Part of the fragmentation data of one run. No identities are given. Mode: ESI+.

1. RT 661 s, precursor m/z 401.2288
abundant (25-100%)	171.140, 289.148
less abundant (5-25%)	105.075, 112.995, 115.966, 116.984, 117.962, 119.080, 125.990, 133.975, 134.998, 135.970, 140.987, 145.104, 148.967, 173.131, 177.983, 185.011, 246.928, 247.930, 287.945, 307.161, 315.168, 333.178, 353.960, 373.964, 393.971, 395.960

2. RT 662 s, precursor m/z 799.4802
abundant (25-100%)	519.292, 520.305, 521.235
less abundant (5-25%)	121.098, 125.136, 133.101, 184.075, 197.033, 213.161, 231.180, 303.059, 303.161, 313.258, 321.147, 335.272, 522.244, 637.399, 797.469

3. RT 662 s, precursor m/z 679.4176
abundant (25-100%)	184.073
less abundant (5-25%)	93.073, 119.086, 131.088, 135.121, 137.100, 165.092, 173.137, 183.105, 185.077, 239.128, 257.145, 261.229, 295.116, 309.145, 314.283, 335.256, 401.183, 508.501, 509.509, 517.346, 625.364
low abundance (0-5%)	270.891, 425.263, 677.380

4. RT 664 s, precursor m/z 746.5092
abundant (25-100%)	259.206, 307.228, 333.241, 583.436, 584.436
less abundant (5-25%)	109.100, 119.086, 121.102, 133.101, 135.118, 145.101, 147.119, 149.134, 159.118, 161.135, 171.117, 175.151, 199.148, 213.158, 215.185, 231.178, 241.196, 260.211, 305.211, 308.230, 335.257, 491.382, 565.421

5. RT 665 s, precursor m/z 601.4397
abundant (25-100%)	105.071, 107.087, 119.085, 121.102, 131.086, 133.103, 143.088, 145.103, 157.103, 159.117, 165.092, 171.113, 173.133, 185.133, 189.128, 195.119, 197.133, 199.151, 203.142, 207.137, 209.136, 211.148, 221.153, 223.150, 233.154, 287.200, 303.197, 352.236

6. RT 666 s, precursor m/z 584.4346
abundant (25-100%)	105.069, 119.086, 121.100, 131.087, 133.101, 143.087, 145.103, 147.119, 157.100, 158.110, 159.119, 167.107, 169.104, 171.119, 173.133, 175.150, 183.118, 195.117, 197.133, 199.147, 209.133, 211.148, 221.135, 223.150, 237.166, 261.167, 558.017
less abundant (5-25%)	123.081

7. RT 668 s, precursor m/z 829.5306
abundant (25-100%)	333.207, 519.292, 551.284
less abundant (5-25%)	93.069, 313.269, 333.163, 335.258, 336.258, 413.223, 507.394, 519.235, 520.292, 521.305, 551.224, 552.289, 553.294, 566.552, 649.444, 731.459, 827.482
low abundance (0-5%)	115.964, 177.167, 269.181, 453.204, 508.422, 567.519, 567.567, 717.414

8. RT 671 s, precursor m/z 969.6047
abundant (25-100%)	349.237, 659.361, 829.496, 830.503, 830.580, 831.501

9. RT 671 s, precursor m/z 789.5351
abundant (25-100%)	184.074, 335.259
less abundant (5-25%)	107.086, 149.134, 185.076, 195.136, 229.143, 269.175, 275.201, 309.208, 336.261, 349.238, 489.359, 529.391, 569.416, 609.447, 786.484, 787.484
low abundance (0-5%)	119.086, 121.102, 123.118, 131.089, 145.105, 163.152, 173.128, 183.120, 261.223, 570.423

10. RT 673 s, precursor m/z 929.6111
abundant (25-100%)	269.178, 313.274, 314.281, 413.219, 507.404
less abundant (5-25%)	159.117, 173.043, 195.138, 199.151, 215.145, 217.157, 239.180, 239.239, 247.139, 258.196, 270.176, 275.203, 293.214, 340.193, 349.240, 383.280, 414.222, 493.268, 508.410, 547.430, 587.466, 651.447, 785.472

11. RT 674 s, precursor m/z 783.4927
abundant (25-100%)	184.075, 507.256
less abundant (5-25%)	491.258, 508.257, 519.290
low abundance (0-5%)	119.043, 131.091, 133.103, 145.058, 147.117, 157.099, 185.078, 213.164, 231.171, 243.078, 261.220, 275.199, 289.170, 305.220, 307.226, 313.276, 335.255, 497.306, 509.268, 520.298, 781.421

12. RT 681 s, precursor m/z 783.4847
abundant (25-100%)	184.074
less abundant (5-25%)	491.254, 492.255, 533.266
low abundance (0-5%)	133.105, 145.105, 185.074, 307.227, 309.250, 315.189, 365.160, 507.249, 519.291, 534.274, 550.060, 621.408

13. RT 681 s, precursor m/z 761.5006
abundant (25-100%)	184.076, 307.226, 581.419
less abundant (5-25%)	105.074, 109.103, 121.095, 133.103, 135.120, 137.098, 145.102, 153.090, 165.090, 177.131, 189.161, 219.175, 229.158, 247.175, 257.183, 275.203, 293.214, 308.232, 321.207, 322.200, 335.253, 349.240, 350.231, 582.426, 647.469

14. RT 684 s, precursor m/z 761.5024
abundant (25-100%)	219.175, 275.203, 307.227, 581.419
less abundant (5-25%)	184.075, 201.165, 203.143, 220.181, 276.206, 308.232, 349.238, 582.423
low abundance (0-5%)	105.072, 107.086, 119.087, 121.101, 131.085, 133.104, 145.104, 147.118, 149.135, 159.117, 185.078, 215.182, 239.180, 257.194, 335.259, 350.247

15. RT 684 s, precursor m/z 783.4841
abundant (25-100%)	184.074, 315.193, 491.261, 507.258, 519.291, 533.273
less abundant (5-25%)	135.119, 185.076, 219.175, 231.178, 243.082, 275.198, 305.214, 335.253, 349.171, 491.199, 492.263, 508.255, 534.277
low abundance (0-5%)	125.002, 127.042, 145.103, 147.119, 493.261, 493.286, 507.190, 603.399, 621.407

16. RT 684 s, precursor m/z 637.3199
abundant (25-100%)	337.024, 393.087, 525.179, 581.242, 582.248
less abundant (5-25%)	147.117, 239.049, 394.089, 469.116, 526.185, 552.272, 583.248
low abundance (0-5%)	189.164, 295.112, 338.033, 355.036, 470.129, 553.281

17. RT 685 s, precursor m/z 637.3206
abundant (25-100%)	337.024, 393.086, 525.179, 581.242, 582.244
less abundant (5-25%)	147.118, 239.050, 338.027, 394.089, 469.118, 526.185, 583.250
low abundance (0-5%)	295.111, 449.152, 470.118, 527.186, 552.272

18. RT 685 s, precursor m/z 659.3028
abundant (25-100%)	320.164, 347.168, 391.164, 450.200, 457.235, 458.236, 510.251, 510.285, 511.262, 526.252, 553.224, 553.281, 555.281, 572.289, 583.267, 613.301

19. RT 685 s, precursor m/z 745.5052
abundant (25-100%)	133.103, 147.120, 213.164, 231.175, 305.212, 335.259, 583.433, 584.435
less abundant (5-25%)	95.087, 107.086, 119.086, 121.098, 131.085, 135.118, 145.102, 157.103, 159.121, 171.117, 173.132, 185.137, 187.154, 203.178, 232.181, 233.191, 307.230, 336.263, 491.385, 565.423

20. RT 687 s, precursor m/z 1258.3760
abundant (25-100%)	622.030
less abundant (5-25%)	623.035, 623.290
low abundance (0-5%)	273.913, 591.258, 593.290, 624.047, 624.298, 640.834, 659.293

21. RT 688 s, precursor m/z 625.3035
abundant (25-100%)	622.029, 623.032
less abundant (5-25%)	477.989, 540.007, 558.015, 591.259, 623.288
low abundance (0-5%)	331.954, 393.971, 415.973, 455.988, 475.994, 531.240, 541.008, 549.249, 559.233, 592.260

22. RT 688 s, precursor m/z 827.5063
abundant (25-100%)	519.295, 827.496
less abundant (5-25%)	305.996, 549.267, 566.549, 567.547
low abundance (0-5%)	93.068, 184.076, 306.982, 331.191, 335.255, 397.033, 424.135, 520.288, 521.298, 550.263, 619.336

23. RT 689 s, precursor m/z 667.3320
abundant (25-100%)	575.267, 576.264, 622.029, 635.286
less abundant (5-25%)	487.212, 529.226, 535.234, 547.237, 577.271, 603.263, 636.302
low abundance (0-5%)	147.120, 225.146, 238.129, 295.112, 454.177, 473.182, 502.201, 502.240, 503.234, 533.234, 534.238, 540.017, 543.400, 607.295, 637.296

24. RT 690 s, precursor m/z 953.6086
abundant (25-100%)	335.256, 351.256
less abundant (5-25%)	97.033, 117.093, 135.122, 161.132, 163.153, 185.137, 199.148, 221.162, 241.191, 255.207, 259.209, 260.138, 275.217, 277.219, 336.258, 352.258, 513.308, 611.477, 612.344, 612.465, 629.467, 773.540, 774.549, 783.475, 784.457

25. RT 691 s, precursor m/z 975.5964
abundant (25-100%)	95.086, 127.110, 227.115, 391.180, 681.344, 683.358, 697.390

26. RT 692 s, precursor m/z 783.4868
abundant (25-100%)	184.075, 491.263, 505.243
less abundant (5-25%)	287.159, 315.194, 492.262, 506.243, 519.292, 520.294, 533.267, 534.272, 621.409
low abundance (0-5%)	98.988, 117.073, 121.100, 145.049, 149.094, 173.133, 191.143, 243.090, 273.183, 291.184, 307.226, 313.274, 335.210, 335.260, 343.186, 507.252

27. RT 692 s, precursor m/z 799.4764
abundant (25-100%)	97.063, 184.076, 285.148, 303.161, 313.276, 325.222, 335.249, 503.226, 519.284, 520.276, 521.228, 522.233, 701.396, 702.402, 781.436, 782.459

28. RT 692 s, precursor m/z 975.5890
abundant (25-100%)	491.368, 544.183, 681.349, 697.340, 698.353, 799.425, 972.626

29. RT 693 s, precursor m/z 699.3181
abundant (25-100%)	184.074, 635.255
less abundant (5-25%)	282.112, 502.195, 515.201, 516.205, 547.241, 548.240, 575.228, 576.235, 607.255, 636.251, 637.252
low abundance (0-5%)	104.107, 255.205, 333.152, 549.224, 607.205, 636.130, 639.304

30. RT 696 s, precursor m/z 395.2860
abundant (25-100%)	173.012, 174.993, 176.987, 177.009, 189.008
less abundant (5-25%)	116.984, 118.979, 131.002, 134.997, 145.018, 148.962, 150.957, 153.023, 157.018, 158.996, 170.995, 171.034, 172.990, 181.056, 185.011, 187.019, 191.002, 195.069, 199.025, 203.022, 209.085, 213.041, 349.187

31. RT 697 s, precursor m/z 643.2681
abundant (25-100%)	99.085, 121.103, 197.131, 201.134, 207.139, 215.107, 274.121, 295.149, 307.163, 359.260, 363.190, 570.245, 640.426, 641.276, 641.410, 641.488

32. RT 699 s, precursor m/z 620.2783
abundant (25-100%)	477.990, 540.006, 558.017, 561.250
less abundant (5-25%)	289.946, 331.953, 351.961, 393.971, 413.978, 415.971, 455.989, 457.984, 475.211, 475.994, 533.254, 534.258, 541.008, 562.254, 593.275, 594.276
low abundance (0-5%)	125.993, 287.950, 291.939, 333.952, 353.957, 395.968, 474.202, 478.989

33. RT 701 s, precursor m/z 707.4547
abundant (25-100%)	184.075
less abundant (5-25%)	185.076, 186.079, 193.121, 211.134, 285.169, 335.259, 545.380
low abundance (0-5%)	107.087, 121.102, 123.118, 143.086, 147.118, 175.115, 194.124, 261.229, 263.237, 267.157, 277.174, 319.150, 336.261, 369.243, 429.209, 546.388, 597.505, 689.417

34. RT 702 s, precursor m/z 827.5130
abundant (25-100%)	519.294, 549.267
less abundant (5-25%)	291.199, 331.187, 335.259, 520.297, 521.297
low abundance (0-5%)	95.087, 97.026, 121.102, 145.048, 149.099, 159.119, 184.076, 243.087, 305.974, 306.009, 313.276, 332.187, 549.193, 550.280, 551.280, 566.566, 567.553, 569.403, 571.454, 665.443, 666.450

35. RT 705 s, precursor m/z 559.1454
abundant (25-100%)	223.064, 225.052, 226.050, 227.042, 285.015, 286.012, 287.009, 289.000, 299.064, 300.062, 301.058, 302.054, 355.070, 357.066
less abundant (5-25%)	93.073, 149.047, 211.007, 228.035, 269.003, 272.115, 303.008, 303.063, 305.029, 356.070, 375.088

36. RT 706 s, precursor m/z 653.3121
abundant (25-100%)	561.248, 562.251, 621.268
less abundant (5-25%)	519.238, 534.232, 559.233, 563.262, 589.242, 619.253, 622.270
low abundance (0-5%)	454.182, 475.211, 487.213, 488.210, 502.201, 515.204, 529.230, 533.260, 547.236, 560.237, 561.175, 562.141, 587.231, 588.233, 590.251, 593.279, 622.191, 623.274

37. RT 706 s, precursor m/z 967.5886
abundant (25-100%)	259.198, 275.214, 313.272, 549.257, 659.358, 684.460, 711.324, 712.323, 827.494, 828.489, 831.510
less abundant (5-25%)	368.253, 806.495, 830.500

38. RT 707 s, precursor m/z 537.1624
abundant (25-100%)	223.065, 225.045, 285.009, 286.013, 299.061, 355.070, 356.073, 357.070
less abundant (5-25%)	149.043, 167.057, 207.031, 224.061, 226.047, 227.038, 267.002, 268.001, 281.052, 283.030, 287.007, 300.061, 301.058, 303.020, 304.020, 359.025, 371.110, 373.085
low abundance (0-5%)	305.013, 342.989

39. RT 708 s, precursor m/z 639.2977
abundant (25-100%)	565.245, 566.247
less abundant (5-25%)	465.230, 480.256, 481.260, 521.251, 563.222, 567.247, 580.266, 581.275, 607.252
low abundance (0-5%)	107.092, 125.093, 135.116, 289.177, 466.233, 479.242, 480.182, 491.239, 503.212, 503.246, 504.244, 505.246, 547.221, 564.224, 566.200, 580.164, 608.250

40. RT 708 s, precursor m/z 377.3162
abundant (25-100%)	179.144
less abundant (5-25%)	107.087, 109.066, 123.081, 137.133, 180.149, 183.019, 193.166, 315.807, 331.270
low abundance (0-5%)	105.071, 133.102, 193.132, 275.200, 321.240

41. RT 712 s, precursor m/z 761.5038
abundant (25-100%)	184.075, 201.166, 335.260
less abundant (5-25%)	107.088, 109.100, 119.087, 121.104, 131.088, 133.103, 135.119, 145.099, 149.096, 159.120, 161.132, 185.134, 186.077, 202.168, 229.161, 275.203, 307.228, 321.207, 581.427, 582.423
low abundance (0-5%)	93.071, 173.108, 211.145, 230.168, 247.183

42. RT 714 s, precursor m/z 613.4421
abundant (25-100%)	123.117, 181.120, 221.153, 237.144, 537.235, 611.285
less abundant (5-25%)	119.086, 133.104, 147.121, 151.078, 158.988, 159.112, 160.090, 187.147, 193.118, 199.145, 201.125, 204.021, 211.146, 213.169, 231.127, 239.124, 299.207, 306.907, 538.254, 579.256, 580.266, 611.475

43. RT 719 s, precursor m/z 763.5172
abundant (25-100%)	184.075, 307.226, 308.235
less abundant (5-25%)	109.065, 109.103, 117.068, 119.085, 121.101, 133.100, 135.122, 137.140, 145.101, 159.118, 161.132, 185.066, 185.078, 201.164, 229.161, 233.190, 241.200, 249.187, 259.211, 277.217, 278.213, 335.259, 351.252, 352.255, 583.436

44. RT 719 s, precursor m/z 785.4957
abundant (25-100%)	184.075
less abundant (5-25%)	491.259
low abundance (0-5%)	185.077, 492.264, 535.288, 783.462

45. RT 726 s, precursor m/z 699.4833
abundant (25-100%)	184.075, 281.176, 313.275, 519.406
less abundant (5-25%)	109.100, 123.118, 147.116, 161.135, 171.118, 207.140, 239.239, 282.176, 519.336, 520.407, 573.490, 601.248
low abundance (0-5%)	83.052, 96.056, 107.084, 145.102, 189.128, 208.136, 428.886, 529.220, 529.259, 602.242, 603.257, 681.421

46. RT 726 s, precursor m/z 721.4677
abundant (25-100%)	184.073, 465.208, 497.306, 498.295
less abundant (5-25%)	97.031, 116.038, 149.002, 207.139, 239.240, 322.901, 485.081, 560.399, 719.490

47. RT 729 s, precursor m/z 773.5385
abundant (25-100%)	161.133, 241.196, 259.205, 333.242, 335.258, 336.261, 611.466, 612.470
less abundant (5-25%)	107.086, 119.086, 121.103, 133.103, 135.118, 145.102, 147.119, 149.134, 159.116, 171.117, 173.134, 175.149, 185.136, 199.149, 231.213, 260.212, 261.222, 334.248, 593.451, 613.474

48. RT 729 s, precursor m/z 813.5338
abundant (25-100%)	519.292, 520.295, 535.286
less abundant (5-25%)	184.074, 317.210, 335.257, 497.309, 536.293
low abundance (0-5%)	161.132, 259.205, 261.220, 336.265, 369.258, 519.235, 521.296, 651.455

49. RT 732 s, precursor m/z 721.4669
abundant (25-100%)	127.040, 184.075, 465.206, 466.205, 497.306
less abundant (5-25%)	148.997, 175.001, 257.026, 313.272, 415.226, 497.200, 498.317, 533.720, 598.531, 719.537

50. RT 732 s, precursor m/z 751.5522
abundant (25-100%)	241.194, 259.206, 313.272, 333.243
less abundant (5-25%)	105.067, 109.101, 131.088, 133.102, 143.085, 147.119, 159.119, 161.134, 175.150, 184.071, 185.130, 213.168, 215.184, 231.211, 232.212, 260.212, 275.203, 314.276, 334.255, 335.255, 382.912, 589.481, 590.489, 749.544

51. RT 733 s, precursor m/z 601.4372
abundant (25-100%)	165.092, 221.155, 340.239
less abundant (5-25%)	133.103, 145.102, 147.081, 157.102, 163.113, 166.093, 171.119, 181.123, 183.119, 185.134, 189.129, 190.136, 203.144, 207.140, 222.158, 234.162, 247.171, 287.202, 299.202, 313.215, 325.218, 341.243, 352.237, 427.284, 440.291

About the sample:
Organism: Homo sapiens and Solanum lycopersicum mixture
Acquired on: maXis
Study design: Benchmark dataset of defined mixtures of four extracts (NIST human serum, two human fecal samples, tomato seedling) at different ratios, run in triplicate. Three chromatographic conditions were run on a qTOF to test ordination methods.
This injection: serum percent: 0; material: mixture of human serum (NIST SRM 1950), human fecal extracts and tomato seedling extract; extract: 70/30 methanol/water, SPE Oasis HLB
Project: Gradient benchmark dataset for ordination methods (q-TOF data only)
